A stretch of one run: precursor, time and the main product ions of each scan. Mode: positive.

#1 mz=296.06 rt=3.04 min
161.9973 Th / 100
163.9764 Th / 77
90.9483 Th / 74
148.9896 Th / 73
175.9765 Th / 71
165.9923 Th / 70
151.9767 Th / 64
176.0129 Th / 51
133.0173 Th / 48
192.0072 Th / 43
149.0121 Th / 43
165.0070 Th / 43
146.9740 Th / 42
281.0503 Th / 35
131.0016 Th / 34
283.0305 Th / 34
116.9638 Th / 31
129.0548 Th / 31
107.9508 Th / 30
133.9662 Th / 30
149.0234 Th / 30
149.9612 Th / 30
211.0358 Th / 29
189.9915 Th / 28
146.9960 Th / 26
220.0021 Th / 26
89.9405 Th / 26
147.9815 Th / 26
177.0433 Th / 25
205.0383 Th / 25
100.9915 Th / 25
125.9612 Th / 25
131.9507 Th / 25
206.0227 Th / 24
226.8934 Th / 24
223.0484 Th / 24

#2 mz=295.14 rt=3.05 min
161.9973 Th / 100
175.9767 Th / 78
163.9764 Th / 77
151.9767 Th / 73
90.9483 Th / 73
165.9923 Th / 72
148.9896 Th / 72
176.0129 Th / 61
165.0070 Th / 56
149.0120 Th / 53
146.9741 Th / 52
192.0074 Th / 52
281.0504 Th / 51
283.0302 Th / 47
133.0173 Th / 46
129.0549 Th / 44
226.8937 Th / 42
211.0357 Th / 38
149.0235 Th / 36
125.9613 Th / 35
171.1017 Th / 35
131.0016 Th / 32
149.9612 Th / 32
208.8831 Th / 32
164.9843 Th / 31
220.0021 Th / 31
236.8777 Th / 30
254.8883 Th / 29
205.0163 Th / 29
189.9913 Th / 28
151.0282 Th / 28
177.9920 Th / 27
107.9509 Th / 27
223.0487 Th / 27
147.0651 Th / 27
133.9664 Th / 26

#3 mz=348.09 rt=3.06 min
98.9847 Th / 100
174.9922 Th / 27
176.9892 Th / 25
245.9820 Th / 14
263.9926 Th / 10
252.9970 Th / 7
261.0421 Th / 4
207.0445 Th / 3
218.9953 Th / 2
251.0001 Th / 2
246.9869 Th / 2
254.9942 Th / 2

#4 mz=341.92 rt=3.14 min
98.9847 Th / 100
174.9922 Th / 62
267.8827 Th / 27
114.0917 Th / 20
251.0000 Th / 16
285.8934 Th / 15
240.2322 Th / 14
205.9273 Th / 6
188.9248 Th / 6
253.1409 Th / 5
171.1016 Th / 5
129.0548 Th / 5
268.8898 Th / 5
187.9159 Th / 4
265.8929 Th / 4
213.9317 Th / 4
287.8410 Th / 4
147.0653 Th / 3
231.9429 Th / 3
251.8873 Th / 3
203.9123 Th / 3
226.8935 Th / 3
271.8465 Th / 3
288.8484 Th / 3
149.0233 Th / 2
259.9981 Th / 2

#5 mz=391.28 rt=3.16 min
149.0233 Th / 100
357.0676 Th / 75
356.0701 Th / 72
286.0096 Th / 67
287.0068 Th / 61
285.0092 Th / 40
358.0679 Th / 24
299.0613 Th / 17
223.0635 Th / 17
225.0424 Th / 15
288.0060 Th / 12
355.0695 Th / 11
300.0622 Th / 11
359.0670 Th / 10
167.0340 Th / 9
167.0553 Th / 9
150.0265 Th / 8
301.0588 Th / 8
259.9972 Th / 7
269.9776 Th / 6
224.0639 Th / 6
270.9753 Th / 6
268.9760 Th / 6
226.0428 Th / 5
149.0442 Th / 4
289.0051 Th / 4
258.0908 Th / 4
375.0781 Th / 4
305.0162 Th / 3
306.8606 Th / 3
245.9820 Th / 3
288.8491 Th / 3
304.0195 Th / 3
225.0615 Th / 3
227.0211 Th / 3
279.1585 Th / 3

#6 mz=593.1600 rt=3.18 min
91.0579 Th / 100
285.0093 Th / 48
299.0613 Th / 23
239.0948 Th / 20
73.0475 Th / 20
167.0554 Th / 18
286.0094 Th / 12
303.0196 Th / 8
268.9767 Th / 6
355.0693 Th / 6
418.9945 Th / 5
300.0618 Th / 5
287.0075 Th / 5
344.9750 Th / 4
240.0951 Th / 3
92.0567 Th / 3
149.0447 Th / 3
221.0840 Th / 3
301.0594 Th / 3
225.0433 Th / 3
356.0707 Th / 3
93.0372 Th / 3
110.0719 Th / 3
419.9944 Th / 2

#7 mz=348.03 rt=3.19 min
98.9846 Th / 100
245.9819 Th / 43
263.9924 Th / 30
174.9921 Th / 27
176.9891 Th / 24
252.9969 Th / 7
201.9921 Th / 5
246.9849 Th / 4
235.9975 Th / 4
217.9859 Th / 4
237.9931 Th / 4
235.0391 Th / 3
288.8492 Th / 3
288.0285 Th / 3
171.9816 Th / 3
306.8601 Th / 3
114.0916 Th / 3
217.0283 Th / 3
264.9955 Th / 3
183.9819 Th / 3
302.8657 Th / 2
250.9995 Th / 2

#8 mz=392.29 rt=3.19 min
149.0234 Th / 100
357.0677 Th / 53
287.0069 Th / 47
358.0681 Th / 21
288.0067 Th / 11
286.0101 Th / 11
285.0092 Th / 11
150.0266 Th / 10
359.0652 Th / 9
167.0340 Th / 8
301.0591 Th / 6
270.9752 Th / 5
259.9975 Th / 5
289.0053 Th / 5
355.0694 Th / 4
300.0614 Th / 4
356.0700 Th / 4
258.0913 Th / 4
281.8988 Th / 4
225.0417 Th / 4
223.0633 Th / 3
224.0644 Th / 3
245.9807 Th / 3
226.0443 Th / 3
233.0465 Th / 3
167.0550 Th / 2
305.0178 Th / 2
306.8581 Th / 2
227.0397 Th / 2
288.8497 Th / 2
299.0609 Th / 2

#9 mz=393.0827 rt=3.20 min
149.0233 Th / 100
71.0863 Th / 15
57.0707 Th / 11
91.0580 Th / 10
150.0267 Th / 10
73.0475 Th / 5
288.0072 Th / 5
167.0338 Th / 4
287.0063 Th / 4
227.0397 Th / 4
93.0548 Th / 4
301.0593 Th / 3
225.0429 Th / 2
98.9846 Th / 2
289.0037 Th / 2

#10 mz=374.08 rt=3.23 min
286.0096 Th / 100
287.0067 Th / 86
285.0091 Th / 57
356.0700 Th / 28
357.0674 Th / 24
288.0067 Th / 18
269.9777 Th / 12
270.9750 Th / 11
301.0595 Th / 9
358.0681 Th / 8
300.0619 Th / 8
355.0696 Th / 7
268.9734 Th / 6
289.0035 Th / 5
299.0610 Th / 4
167.0552 Th / 4
304.0206 Th / 3
149.0450 Th / 3
267.9993 Th / 3
359.0659 Th / 3

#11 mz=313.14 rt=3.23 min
91.0547 Th / 100
149.0233 Th / 53
225.0427 Th / 35
299.0614 Th / 28
223.0635 Th / 23
149.0596 Th / 16
239.0947 Th / 15
283.0299 Th / 11
92.0580 Th / 9
257.2475 Th / 5
150.0265 Th / 5
97.1016 Th / 5
227.0219 Th / 5
95.0861 Th / 4
159.1168 Th / 4
109.1016 Th / 4
300.0615 Th / 4
240.0955 Th / 4
226.0429 Th / 4
295.2014 Th / 4
284.0305 Th / 4
241.0924 Th / 3
111.1171 Th / 3
201.1847 Th / 3
221.0842 Th / 3
301.0612 Th / 3
89.0603 Th / 3
103.0757 Th / 2
98.9847 Th / 2
123.1170 Th / 2
281.0506 Th / 2
173.1324 Th / 2
137.1324 Th / 2
227.0410 Th / 2

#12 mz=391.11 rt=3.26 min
149.0233 Th / 100
223.0635 Th / 35
356.0702 Th / 32
357.0676 Th / 32
299.0614 Th / 30
225.0424 Th / 30
286.0098 Th / 25
287.0069 Th / 23
285.0092 Th / 18
167.0554 Th / 15
300.0618 Th / 14
167.0337 Th / 10
150.0266 Th / 9
224.0641 Th / 9
358.0679 Th / 9
301.0589 Th / 9
226.0428 Th / 8
355.0696 Th / 7
149.0441 Th / 6
288.0081 Th / 5
227.0213 Th / 4
225.0612 Th / 4
227.0402 Th / 4
359.0666 Th / 4
269.9777 Th / 3
270.9753 Th / 3
168.0558 Th / 2
268.9754 Th / 2
279.1584 Th / 2

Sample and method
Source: Theonella swinhoei
Acquired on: Q Exactive
Preparation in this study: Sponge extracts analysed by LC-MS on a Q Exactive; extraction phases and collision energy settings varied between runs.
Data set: Theonella swinhoei (white chemotype)
